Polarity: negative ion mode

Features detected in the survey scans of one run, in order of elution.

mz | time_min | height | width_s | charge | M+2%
684.507 | 17.04 | 2.3e1 | 5 | - | -
755.532 | 17.04 | 1.8e1 | 4 | - | -
533.320 | 17.04 | 1.3e1 | 5 | - | -
696.526 | 17.05 | 1.9e1 | 3 | - | -
612.427 | 17.05 | 1.0e1 | 4 | - | -
625.496 | 17.05 | 6.1e0 | 5 | - | -
806.623 | 17.06 | 2.2e1 | 13 | - | -
541.424 | 17.06 | 2.1e1 | 6 | - | -
368.976 | 17.06 | 1.3e1 | 3 | - | -
981.576 | 17.06 | 2.7e1 | 7 | 1 | -
349.199 | 17.06 | 8.6e0 | 4 | - | -
185.861 | 17.06 | 7.3e0 | 4 | - | -
700.502 | 17.07 | 2.2e1 | 10 | - | -
929.713 | 17.08 | 1.1e1 | 3 | - | -
236.818 | 17.09 | 2.9e1 | 11 | - | -
182.986 | 17.09 | 1.2e1 | 8 | - | -
125.928 | 17.10 | 2.3e1 | 9 | - | -
1001.270 | 17.10 | 1.3e1 | 7 | - | -
790.204 | 17.10 | 8.1e0 | 4 | - | -
132.992 | 17.11 | 1.0e1 | 7 | - | -
219.817 | 17.11 | 1.0e1 | 5 | - | -
102.934 | 17.12 | 2.1e1 | 16 | - | -
684.499 | 17.12 | 1.5e1 | 3 | - | -
233.161 | 17.12 | 6.1e0 | 6 | - | -
718.567 | 17.13 | 1.4e1 | 10 | - | -
395.259 | 17.13 | 1.2e1 | 5 | - | -
541.404 | 17.13 | 7.1e0 | 5 | - | -
497.326 | 17.14 | 1.5e1 | 4 | - | -
650.246 | 17.14 | 1.2e1 | 4 | - | -
368.980 | 17.14 | 1.1e1 | 3 | - | -
283.793 | 17.14 | 5.1e0 | 5 | - | -
709.557 | 17.15 | 2.1e1 | 3 | - | -
667.501 | 17.15 | 2.0e1 | 5 | - | -
468.327 | 17.15 | 1.5e1 | 4 | - | -
118.924 | 17.17 | 1.1e1 | 5 | - | -
753.541 | 17.17 | 1.1e1 | 7 | - | -
715.510 | 17.17 | 8.1e0 | 11 | - | -
915.694 | 17.17 | 1.7e1 | 6 | - | -
145.919 | 17.17 | 1.0e1 | 5 | - | -
697.498 | 17.18 | 3.0e1 | 4 | - | -
779.588 | 17.18 | 9.1e0 | 4 | - | -
710.563 | 17.18 | 9.1e0 | 3 | - | -
183.856 | 17.18 | 8.1e0 | 3 | - | -
321.220 | 17.19 | 7.3e0 | 4 | - | -
132.870 | 17.20 | 1.5e1 | 4 | - | -
339.206 | 17.20 | 1.5e1 | 5 | - | -
216.856 | 17.20 | 1.3e1 | 3 | - | -
120.896 | 17.20 | 1.1e1 | 4 | - | -
277.143 | 17.21 | 9.1e0 | 6 | - | -
585.367 | 17.22 | 1.4e1 | 6 | - | -
916.691 | 17.22 | 1.1e1 | 4 | - | -
709.549 | 17.23 | 2.1e1 | 6 | - | -
693.531 | 17.23 | 1.3e1 | 3 | - | -
618.950 | 17.23 | 7.1e0 | 4 | - | -
184.865 | 17.23 | 2.1e1 | 13 | - | -
668.503 | 17.24 | 1.0e1 | 6 | - | -
152.890 | 17.24 | 9.1e0 | 4 | - | -
917.699 | 17.24 | 8.4e0 | 7 | - | -
176.849 | 17.24 | 6.1e0 | 4 | - | -
132.868 | 17.25 | 1.5e1 | 5 | - | -
649.237 | 17.26 | 1.1e1 | 3 | - | -
407.264 | 17.27 | 1.5e1 | 6 | - | -
929.710 | 17.27 | 1.1e1 | 4 | - | -
655.491 | 17.27 | 9.1e0 | 7 | - | -
699.488 | 17.28 | 3.1e1 | 5 | 1 | -
806.617 | 17.28 | 2.9e1 | 4 | - | -
717.558 | 17.28 | 2.9e1 | 3 | - | -
182.986 | 17.28 | 1.7e1 | 3 | - | -
293.177 | 17.28 | 1.6e1 | 7 | - | -
1001.247 | 17.28 | 1.3e1 | 7 | - | -
713.183 | 17.28 | 2.6e1 | 5 | - | -
222.842 | 17.28 | 2.0e1 | 5 | - | -
437.335 | 17.29 | 2.4e1 | 10 | - | -
692.543 | 17.29 | 2.1e1 | 8 | - | -
653.474 | 17.29 | 1.4e1 | 7 | - | -
137.891 | 17.29 | 1.1e1 | 4 | - | -
777.572 | 17.29 | 1.0e1 | 4 | - | -
197.804 | 17.30 | 1.0e1 | 4 | - | -
1180.850 | 17.30 | 6.1e0 | 6 | - | -
809.514 | 17.30 | 4.1e0 | 5 | - | -
118.901 | 17.31 | 2.6e1 | 13 | - | -
721.520 | 17.31 | 1.5e1 | 4 | - | -
655.518 | 17.31 | 9.1e0 | 4 | - | -
925.237 | 17.32 | 3.0e1 | 7 | - | -
915.679 | 17.32 | 1.6e1 | 8 | - | -
132.992 | 17.34 | 1.0e1 | 5 | - | -
197.850 | 17.34 | 1.0e1 | 4 | - | -
125.931 | 17.34 | 1.4e1 | 5 | - | -
150.895 | 17.34 | 1.0e1 | 3 | - | -
264.165 | 17.34 | 7.1e0 | 6 | - | -
684.498 | 17.35 | 2.1e1 | 9 | - | -
926.231 | 17.35 | 2.1e1 | 8 | - | -
713.176 | 17.36 | 2.4e1 | 4 | - | -
183.863 | 17.36 | 6.1e0 | 8 | - | -
765.607 | 17.37 | 2.4e1 | 4 | - | -
759.607 | 17.37 | 1.5e1 | 3 | - | -
901.674 | 17.37 | 1.2e1 | 3 | - | -
682.529 | 17.39 | 2.1e1 | 3 | - | -
325.181 | 17.39 | 1.7e1 | 5 | - | -
489.393 | 17.39 | 1.2e1 | 5 | - | -
947.188 | 17.39 | 6.1e0 | 7 | - | -
120.897 | 17.40 | 1.0e1 | 18 | - | -
903.666 | 17.40 | 7.1e0 | 8 | - | -
132.930 | 17.40 | 7.0e0 | 3 | - | -
114.935 | 17.41 | 1.7e1 | 15 | - | -
806.611 | 17.42 | 2.6e1 | 10 | - | -
123.906 | 17.42 | 6.1e0 | 4 | - | -
235.817 | 17.43 | 1.7e1 | 5 | - | -
198.864 | 17.43 | 1.2e1 | 3 | - | -
102.936 | 17.44 | 1.7e1 | 16 | - | -
505.337 | 17.44 | 1.5e1 | 4 | - | -
168.993 | 17.44 | 1.1e1 | 6 | - | -
263.164 | 17.45 | 2.4e1 | 9 | - | -
263.168 | 17.45 | 2.7e1 | 9 | - | -
693.543 | 17.45 | 1.1e1 | 7 | - | -
901.663 | 17.46 | 1.5e1 | 4 | - | -
718.555 | 17.46 | 9.3e0 | 3 | - | -
877.653 | 17.46 | 6.1e0 | 6 | - | -
711.524 | 17.47 | 1.5e1 | 7 | - | -
132.870 | 17.47 | 1.1e1 | 4 | - | -
421.229 | 17.47 | 5.1e0 | 4 | - | -
479.350 | 17.48 | 2.4e1 | 4 | - | -
486.291 | 17.48 | 1.5e1 | 6 | - | -
293.178 | 17.48 | 1.3e1 | 3 | - | -
312.829 | 17.48 | 6.1e0 | 3 | - | -
715.454 | 17.48 | 6.1e0 | 4 | - | -
729.483 | 17.48 | 5.1e0 | 6 | - | -
698.515 | 17.49 | 1.1e1 | 2 | - | -
708.417 | 17.49 | 6.5e0 | 5 | - | -
137.893 | 17.50 | 1.6e1 | 8 | - | -
795.596 | 17.50 | 1.0e1 | 11 | - | -
120.897 | 17.50 | 1.0e1 | 18 | - | -
160.920 | 17.50 | 1.0e1 | 9 | - | -
645.545 | 17.50 | 1.1e1 | 4 | - | -
713.183 | 17.51 | 2.8e1 | 6 | - | -
713.491 | 17.51 | 2.3e1 | 4 | - | -
150.890 | 17.51 | 1.6e1 | 7 | - | -
700.480 | 17.51 | 1.3e1 | 4 | - | -
1338.029 | 17.51 | 8.1e0 | 7 | - | -
926.234 | 17.52 | 2.1e1 | 7 | - | -
197.807 | 17.52 | 1.6e1 | 6 | - | -
645.515 | 17.52 | 1.0e1 | 4 | - | -
887.682 | 17.53 | 2.4e1 | 5 | - | -
727.500 | 17.53 | 1.4e1 | 3 | - | -
132.992 | 17.53 | 9.1e0 | 8 | - | -
249.153 | 17.53 | 8.1e0 | 4 | - | -
339.207 | 17.54 | 1.8e1 | 7 | - | -
684.512 | 17.54 | 1.7e1 | 3 | - | -
1002.271 | 17.54 | 1.3e1 | 4 | - | -
162.842 | 17.54 | 8.9e0 | 9 | - | -
220.820 | 17.55 | 1.8e1 | 5 | - | -
263.164 | 17.56 | 2.8e1 | 5 | - | -
696.550 | 17.56 | 2.1e1 | 6 | - | -
368.977 | 17.56 | 1.2e1 | 6 | - | -
886.693 | 17.56 | 2.1e1 | 5 | - | -
737.593 | 17.56 | 1.7e1 | 2 | - | -
901.678 | 17.56 | 1.5e1 | 4 | - | -
145.926 | 17.56 | 9.0e0 | 5 | - | -
125.927 | 17.57 | 2.3e1 | 3 | - | -
264.166 | 17.58 | 7.1e0 | 7 | - | -
755.579 | 17.59 | 1.0e1 | 4 | - | -
637.134 | 17.59 | 1.0e1 | 4 | - | -
569.442 | 17.60 | 6.4e0 | 3 | - | -
198.832 | 17.61 | 1.7e1 | 3 | - | -
118.931 | 17.61 | 1.2e1 | 4 | - | -
205.875 | 17.61 | 2.1e1 | 5 | - | -
130.932 | 17.61 | 1.6e1 | 3 | - | -
437.345 | 17.61 | 1.5e1 | 5 | - | -
756.539 | 17.61 | 7.1e0 | 4 | - | -
102.957 | 17.62 | 1.3e1 | 4 | - | -
141.922 | 17.62 | 1.1e1 | 4 | - | -
136.863 | 17.63 | 2.8e1 | 5 | - | -
683.503 | 17.66 | 2.9e1 | 10 | - | -
717.556 | 17.66 | 2.5e1 | 7 | - | -
871.652 | 17.67 | 1.5e1 | 5 | 1 | -
1338.013 | 17.67 | 7.1e0 | 5 | - | -
572.419 | 17.68 | 2.4e1 | 4 | - | -
614.435 | 17.68 | 1.8e1 | 2 | - | -
102.932 | 17.68 | 1.4e1 | 9 | - | -
766.580 | 17.68 | 1.2e1 | 4 | - | -
467.326 | 17.69 | 2.7e1 | 8 | - | -
737.572 | 17.69 | 1.7e1 | 4 | - | -
139.946 | 17.69 | 1.5e1 | 7 | - | -
807.619 | 17.71 | 1.9e1 | 7 | - | -
670.507 | 17.71 | 1.7e1 | 4 | - | -
466.344 | 17.72 | 1.9e1 | 3 | - | -
694.548 | 17.72 | 6.1e0 | 5 | - | -
796.608 | 17.72 | 7.2e0 | 4 | - | -
720.459 | 17.73 | 2.5e1 | 2 | - | -
216.835 | 17.73 | 1.5e1 | 3 | - | -
713.175 | 17.74 | 2.4e1 | 7 | - | -
871.676 | 17.74 | 1.3e1 | 5 | - | -
119.948 | 17.74 | 6.1e0 | 3 | - | -
925.217 | 17.75 | 2.3e1 | 3 | - | -
759.604 | 17.75 | 1.8e1 | 4 | - | -
817.548 | 17.75 | 8.1e0 | 3 | - | -
1015.624 | 17.76 | 1.2e1 | 4 | - | -
120.899 | 17.76 | 1.0e1 | 9 | - | -
738.569 | 17.77 | 9.1e0 | 3 | - | -
118.901 | 17.78 | 2.5e1 | 4 | - | -
159.862 | 17.90 | 2.5e1 | 5 | - | -
190.834 | 17.90 | 2.1e1 | 3 | - | -
505.639 | 17.90 | 1.8e1 | 3 | - | -
264.833 | 17.90 | 1.4e1 | 5 | - | -
124.891 | 17.91 | 1.9e1 | 6 | - | -
605.680 | 17.92 | 2.7e1 | 3 | - | -
261.855 | 17.92 | 1.2e1 | 4 | - | -
112.985 | 17.93 | 2.9e1 | 2 | - | -
368.751 | 17.93 | 2.3e1 | 3 | - | -
425.695 | 17.93 | 2.1e1 | 2 | - | -
628.622 | 17.93 | 1.7e1 | 3 | - | -
529.693 | 17.94 | 2.3e1 | 4 | - | -
101.938 | 17.94 | 1.5e1 | 4 | - | -
362.785 | 17.94 | 2.5e1 | 6 | - | -
542.711 | 17.94 | 2.4e1 | 6 | - | -
677.601 | 17.94 | 2.3e1 | 3 | - | -
706.614 | 17.95 | 2.2e1 | 9 | - | -
790.544 | 17.95 | 2.2e1 | 4 | - | -
751.595 | 17.95 | 1.7e1 | 3 | - | -
412.754 | 17.96 | 2.2e1 | 4 | - | -
117.937 | 17.96 | 1.9e1 | 10 | - | -
737.538 | 17.96 | 1.2e1 | 4 | - | -
347.793 | 17.97 | 2.3e1 | 4 | - | -
771.585 | 17.97 | 2.0e1 | 4 | - | -
219.868 | 17.97 | 1.7e1 | 5 | - | -
610.642 | 17.97 | 1.4e1 | 5 | - | -
391.784 | 17.98 | 2.6e1 | 8 | - | -
717.609 | 17.98 | 2.2e1 | 7 | - | -
162.933 | 17.98 | 1.8e1 | 9 | - | -
335.795 | 17.99 | 2.8e1 | 4 | - | -
331.806 | 17.99 | 1.7e1 | 3 | - | -
798.510 | 17.99 | 1.5e1 | 5 | - | -
183.015 | 17.99 | 1.3e1 | 4 | - | -
611.708 | 17.99 | 3.0e1 | 6 | - | -
767.576 | 17.99 | 2.3e1 | 4 | - | -
659.630 | 17.99 | 2.2e1 | 5 | - | -
130.890 | 17.99 | 2.1e1 | 10 | - | -
874.503 | 17.99 | 1.7e1 | 5 | - | -
534.701 | 17.99 | 1.4e1 | 6 | - | -
445.762 | 17.99 | 1.1e1 | 3 | - | -
100.953 | 17.99 | 1.1e1 | 4 | - | -
607.659 | 18.00 | 2.6e1 | 3 | - | -
761.630 | 18.00 | 1.9e1 | 5 | - | -
856.513 | 18.00 | 1.8e1 | 3 | - | -
684.622 | 18.00 | 1.6e1 | 6 | - | -
365.791 | 18.01 | 1.9e1 | 6 | - | -
171.876 | 18.01 | 1.6e1 | 10 | - | -
771.562 | 18.02 | 1.9e1 | 5 | - | -
697.560 | 18.02 | 1.0e1 | 4 | - | -
524.700 | 18.03 | 2.1e1 | 4 | - | -
105.937 | 18.03 | 1.2e1 | 4 | - | -
714.610 | 18.04 | 2.9e1 | 4 | - | -
332.803 | 18.04 | 2.3e1 | 5 | - | -
338.852 | 18.04 | 1.7e1 | 3 | - | -
655.632 | 18.04 | 1.6e1 | 4 | - | -
621.644 | 18.04 | 1.5e1 | 5 | - | -
528.679 | 18.04 | 1.3e1 | 4 | - | -
252.829 | 18.05 | 2.2e1 | 5 | - | -
290.805 | 18.06 | 2.8e1 | 3 | - | -
490.713 | 18.06 | 1.5e1 | 3 | - | -
186.876 | 18.07 | 1.5e1 | 4 | - | -
539.716 | 18.08 | 2.1e1 | 4 | - | -
260.866 | 18.08 | 1.5e1 | 3 | - | -
103.921 | 18.10 | 2.6e1 | 11 | - | -
297.833 | 18.10 | 1.8e1 | 2 | - | -
190.872 | 18.10 | 1.8e1 | 5 | - | -
219.876 | 18.10 | 1.7e1 | 5 | - | -
146.881 | 18.10 | 1.3e1 | 3 | - | -
572.701 | 18.10 | 1.8e1 | 8 | - | -
134.863 | 18.10 | 8.3e0 | 4 | - | -
147.942 | 18.10 | 8.1e0 | 5 | - | -
443.750 | 18.10 | 8.1e0 | 3 | - | -
264.861 | 18.11 | 1.5e1 | 4 | - | -
183.017 | 18.11 | 1.2e1 | 7 | - | -
129.884 | 18.12 | 1.7e1 | 7 | - | -
100.956 | 18.12 | 1.0e1 | 2 | - | -
773.575 | 18.12 | 9.2e0 | 3 | - | -
188.930 | 18.12 | 9.1e0 | 5 | - | -
523.707 | 18.13 | 1.4e1 | 4 | - | -
650.646 | 18.13 | 1.4e1 | 5 | - | -
699.644 | 18.13 | 1.1e1 | 4 | - | -
674.622 | 18.13 | 1.0e1 | 5 | - | -
655.670 | 18.13 | 8.1e0 | 5 | - | -
533.706 | 18.14 | 1.5e1 | 7 | - | -
455.779 | 18.14 | 1.2e1 | 3 | - | -
905.487 | 18.14 | 8.1e0 | 3 | - | -
175.863 | 18.14 | 5.9e0 | 4 | - | -
466.796 | 18.14 | 4.1e0 | 3 | - | -
336.789 | 18.15 | 1.0e1 | 4 | - | -
547.648 | 18.15 | 8.1e0 | 4 | - | -
525.716 | 18.16 | 3.0e1 | 3 | - | -
424.784 | 18.16 | 2.0e1 | 5 | - | -
638.667 | 18.16 | 1.2e1 | 4 | - | -
683.625 | 18.16 | 1.1e1 | 4 | - | -
350.854 | 18.16 | 1.0e1 | 4 | - | -
261.867 | 18.16 | 1.8e1 | 4 | - | -
496.721 | 18.16 | 1.7e1 | 4 | - | -
178.979 | 18.16 | 1.5e1 | 4 | - | -
629.642 | 18.16 | 1.2e1 | 5 | - | -
634.603 | 18.16 | 5.1e0 | 5 | - | -
145.877 | 18.17 | 1.1e1 | 2 | - | -
303.863 | 18.17 | 8.6e0 | 8 | - | -
320.806 | 18.17 | 8.1e0 | 4 | - | -
334.792 | 18.18 | 2.9e1 | 7 | - | -
152.899 | 18.18 | 2.5e1 | 14 | - | -
504.716 | 18.19 | 8.1e0 | 5 | - | -
639.619 | 18.19 | 7.1e0 | 7 | - | -
612.691 | 18.19 | 7.1e0 | 3 | - | -
297.834 | 18.20 | 1.1e1 | 3 | - | -
582.710 | 18.20 | 9.1e0 | 4 | - | -
117.933 | 18.21 | 1.3e1 | 4 | - | -
291.809 | 18.21 | 1.0e1 | 9 | - | -
172.868 | 18.21 | 8.1e0 | 4 | - | -
690.591 | 18.21 | 7.1e0 | 4 | - | -
114.951 | 18.21 | 5.1e0 | 5 | - | -
390.803 | 18.21 | 4.1e0 | 5 | - | -
183.014 | 18.22 | 1.8e1 | 4 | - | -
685.625 | 18.22 | 1.0e1 | 5 | - | -
134.870 | 18.22 | 7.4e0 | 5 | - | -
673.652 | 18.22 | 7.1e0 | 3 | - | -
100.956 | 18.23 | 9.1e0 | 5 | - | -
453.789 | 18.24 | 2.8e1 | 3 | - | -
336.859 | 18.24 | 2.2e1 | 4 | - | -
165.906 | 18.24 | 5.1e0 | 3 | - | -
118.993 | 18.25 | 1.0e1 | 3 | - | -
717.639 | 18.25 | 8.1e0 | 4 | - | -
134.988 | 18.25 | 7.1e0 | 3 | - | -
335.794 | 18.26 | 1.0e1 | 5 | - | -
171.872 | 18.26 | 9.4e0 | 4 | - | -
336.782 | 18.27 | 1.1e1 | 5 | - | -
478.715 | 18.27 | 8.1e0 | 4 | - | -
615.703 | 18.27 | 2.1e1 | 6 | - | -
136.916 | 18.27 | 7.1e0 | 5 | - | -
535.720 | 18.27 | 6.1e0 | 6 | - | -
541.705 | 18.28 | 1.3e1 | 6 | - | -
362.787 | 18.28 | 1.2e1 | 3 | - | -
105.934 | 18.28 | 8.8e0 | 5 | - | -
642.633 | 18.28 | 8.1e0 | 4 | - | -
524.725 | 18.28 | 7.1e0 | 4 | - | -
235.919 | 18.28 | 5.1e0 | 7 | - | -
671.626 | 18.29 | 1.6e1 | 5 | - | -
100.951 | 18.29 | 7.1e0 | 4 | - | -
326.835 | 18.29 | 4.5e0 | 3 | - | -
171.877 | 18.30 | 7.1e0 | 3 | - | -
332.811 | 18.30 | 6.9e0 | 4 | - | -
526.728 | 18.31 | 8.1e0 | 3 | - | -
160.900 | 18.31 | 7.9e0 | 8 | - | -
453.784 | 18.32 | 2.0e1 | 5 | - | -
364.801 | 18.32 | 1.6e1 | 3 | - | -
584.712 | 18.32 | 7.1e0 | 4 | - | -
261.801 | 18.32 | 3.0e0 | 5 | - | -
150.916 | 18.32 | 1.0e1 | 9 | - | -
559.679 | 18.32 | 7.1e0 | 5 | - | -
134.985 | 18.34 | 1.1e1 | 4 | - | -
171.872 | 18.34 | 5.1e0 | 3 | - | -
253.834 | 18.35 | 8.1e0 | 4 | - | -
215.876 | 18.35 | 7.1e0 | 3 | - | -
571.718 | 18.35 | 6.1e0 | 5 | - | -
379.785 | 18.36 | 9.1e0 | 5 | - | -
144.955 | 18.36 | 5.1e0 | 5 | - | -
494.701 | 18.36 | 3.0e0 | 3 | - | -
136.871 | 18.37 | 3.0e0 | 4 | - | -
251.843 | 18.37 | 2.0e0 | 4 | - | -
180.899 | 18.38 | 6.7e0 | 3 | - | -
494.701 | 18.38 | 3.0e0 | 3 | - | -
732.533 | 18.38 | 2.0e0 | 5 | - | -
453.776 | 18.38 | 1.6e1 | 4 | - | -
611.634 | 18.38 | 5.1e0 | 3 | - | -
608.632 | 18.39 | 3.0e0 | 8 | - | -
156.963 | 18.39 | 2.0e0 | 4 | - | -
262.864 | 18.40 | 2.8e1 | 4 | - | -
352.854 | 18.40 | 2.1e1 | 3 | - | -
162.892 | 18.40 | 1.7e1 | 9 | - | -
264.865 | 18.40 | 4.1e0 | 6 | - | -
580.745 | 18.40 | 3.0e0 | 3 | - | -
336.861 | 18.41 | 1.6e1 | 6 | - | -
196.893 | 18.41 | 8.1e0 | 3 | - | -
145.876 | 18.41 | 7.1e0 | 7 | - | -
130.890 | 18.41 | 6.1e0 | 4 | - | -
103.951 | 18.42 | 6.3e0 | 4 | - | -
658.646 | 18.42 | 6.1e0 | 4 | - | -
303.879 | 18.42 | 3.2e0 | 5 | - | -
182.907 | 18.42 | 3.0e0 | 3 | - | -
132.863 | 18.43 | 5.1e0 | 5 | - | -
631.695 | 18.43 | 2.0e0 | 7 | - | -
114.943 | 18.43 | 5.1e0 | 5 | - | -
628.705 | 18.43 | 2.0e0 | 4 | - | -
262.857 | 18.44 | 3.0e1 | 2 | - | -
145.928 | 18.44 | 1.2e1 | 3 | - | -
261.881 | 18.44 | 7.1e0 | 5 | - | -
160.889 | 18.44 | 6.9e0 | 4 | - | -
175.870 | 18.44 | 5.5e0 | 3 | - | -
295.815 | 18.44 | 5.1e0 | 5 | - | -
388.808 | 18.44 | 4.1e0 | 4 | - | -
742.563 | 18.44 | 2.0e0 | 5 | - | -
613.649 | 18.45 | 3.0e0 | 4 | - | -
183.014 | 18.46 | 1.6e1 | 17 | - | -
661.640 | 18.46 | 2.0e0 | 5 | - | -
453.774 | 18.47 | 1.9e1 | 4 | - | -
115.919 | 18.47 | 7.1e0 | 7 | - | -
